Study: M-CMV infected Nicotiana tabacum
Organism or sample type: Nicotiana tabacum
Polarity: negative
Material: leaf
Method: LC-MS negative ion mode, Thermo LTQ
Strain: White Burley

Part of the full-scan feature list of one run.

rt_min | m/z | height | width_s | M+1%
1.65 | 446.2 | 7.7e3 | 3 | 27
1.66 | 293.1 | 8.3e3 | 2 | 17
1.67 | 309.1 | 9.9e3 | 2 | 17
1.69 | 430.1 | 1.1e4 | 2 | 20
1.71 | 251.1 | 5.4e3 | 3 | 16
1.71 | 330.1 | 1.1e4 | 2 | 17
1.71 | 355.0 | 6.0e3 | 5 | 24
1.72 | 354.8 | 5.2e3 | 3 | 28
1.74 | 187.1 | 6.6e3 | 2 | -
1.80 | 251.1 | 1.9e4 | 2 | 11
1.80 | 307.1 | 1.0e4 | 2 | 12
1.80 | 262.9 | 7.6e3 | 5 | -
1.87 | 354.9 | 1.6e4 | 2 | 17
1.92 | 172.1 | 1.6e5 | 2 | 10
1.92 | 171.1 | 9.2e4 | 2 | -
1.92 | 170.1 | 5.4e4 | 2 | -
1.92 | 146.0 | 6.6e3 | 32 | -
1.92 | 169.2 | 1.9e4 | 2 | -
1.94 | 337.1 | 1.1e4 | 2 | 21
1.95 | 164.1 | 4.0e4 | 2 | -
2.14 | 367.2 | 8.0e3 | 2 | 24
2.14 | 188.1 | 7.4e3 | 2 | 17
2.16 | 625.8 | 1.2e4 | 1 | 16
2.17 | 208.1 | 9.7e5 | 2 | 12
2.17 | 417.1 | 1.9e5 | 2 | 24
2.17 | 416.3 | 4.3e4 | 2 | -
2.17 | 254.0 | 2.0e4 | 2 | -
2.17 | 648.5 | 1.6e4 | 2 | 52
2.17 | 415.5 | 1.3e4 | 2 | -
2.17 | 439.2 | 1.3e4 | 2 | 39
2.17 | 664.5 | 8.8e3 | 2 | 32
2.18 | 206.5 | 1.3e4 | 3 | -
2.18 | 455.2 | 6.9e3 | 2 | 28
2.18 | 647.6 | 6.3e3 | 2 | -
2.19 | 203.1 | 8.7e3 | 2 | 14
2.23 | 247.1 | 6.1e3 | 2 | -
2.28 | 368.0 | 4.8e4 | 2 | 21
2.28 | 350.2 | 6.2e3 | 3 | -
2.37 | 526.0 | 3.5e4 | 2 | 25
2.39 | 368.1 | 9.4e4 | 2 | 17
2.39 | 350.2 | 4.9e4 | 2 | 16
2.39 | 414.1 | 5.9e3 | 2 | 35
2.39 | 390.1 | 5.1e3 | 2 | 30
2.39 | 431.2 | 4.9e3 | 2 | 16
2.41 | 299.1 | 7.5e3 | 2 | 17
2.43 | 337.2 | 8.0e3 | 3 | 24
2.45 | 194.9 | 7.0e3 | 3 | 9
2.46 | 298.0 | 1.2e4 | 2 | -
2.46 | 421.1 | 9.0e3 | 3 | 21
2.49 | 351.1 | 1.8e4 | 2 | 11
2.56 | 126.1 | 1.9e4 | 3 | 15
2.57 | 467.3 | 1.4e4 | 2 | 22
2.64 | 342.1 | 5.9e3 | 2 | 19
2.68 | 319.1 | 2.2e4 | 2 | 20
2.70 | 235.1 | 5.7e3 | 3 | -
2.71 | 261.1 | 1.9e4 | 2 | 15
2.74 | 319.0 | 1.6e4 | 3 | 20
2.74 | 175.1 | 1.3e4 | 3 | 11
2.92 | 686.3 | 3.8e4 | 2 | 38
2.93 | 234.1 | 6.0e3 | 2 | -
2.93 | 236.0 | 5.1e3 | 2 | -
2.94 | 198.1 | 1.5e6 | 2 | 10
2.94 | 200.0 | 4.9e5 | 2 | 10
2.94 | 396.8 | 2.2e5 | 2 | 26
2.94 | 398.9 | 1.3e5 | 2 | 19
2.94 | 419.2 | 1.4e4 | 2 | 18
2.94 | 244.0 | 1.2e4 | 2 | 23
2.94 | 421.2 | 1.1e4 | 2 | 15
2.94 | 620.2 | 1.1e4 | 2 | 47
2.94 | 618.2 | 9.9e3 | 2 | 64
2.94 | 821.0 | 9.5e3 | 2 | 50
2.94 | 282.0 | 8.2e3 | 3 | -
2.94 | 819.0 | 7.7e3 | 2 | 52
2.94 | 823.0 | 6.2e3 | 2 | 44
2.94 | 636.2 | 5.6e3 | 2 | 33
2.94 | 634.3 | 5.3e3 | 2 | 41
2.94 | 622.2 | 5.0e3 | 2 | 60
2.94 | 467.9 | 1.1e4 | 2 | 25
2.95 | 702.3 | 2.1e4 | 2 | 40
2.95 | 269.1 | 8.0e3 | 2 | 27
2.98 | 681.1 | 2.2e4 | 2 | 35
3.00 | 366.2 | 5.1e3 | 2 | 25
3.03 | 146.0 | 5.2e3 | 13 | -
3.04 | 255.2 | 1.5e4 | 3 | -
3.05 | 403.2 | 7.1e3 | 4 | -
3.08 | 350.2 | 4.2e4 | 2 | 19
3.08 | 686.3 | 2.5e4 | 2 | 37
3.08 | 385.2 | 8.3e3 | 3 | 37
3.09 | 702.3 | 7.1e3 | 2 | 38
3.13 | 387.2 | 1.6e4 | 2 | 21
3.13 | 430.9 | 8.6e3 | 2 | 16
3.17 | 484.2 | 1.3e4 | 2 | -
3.17 | 777.1 | 4.9e3 | 2 | -
3.17 | 244.0 | 4.3e5 | 2 | 10
3.17 | 242.1 | 4.1e5 | 2 | 12
3.17 | 484.9 | 3.2e4 | 1 | -
3.17 | 488.8 | 2.8e4 | 2 | 20
3.17 | 486.3 | 2.3e4 | 3 | -
3.17 | 488.0 | 1.9e4 | 2 | -
3.17 | 779.8 | 8.4e3 | 4 | 52
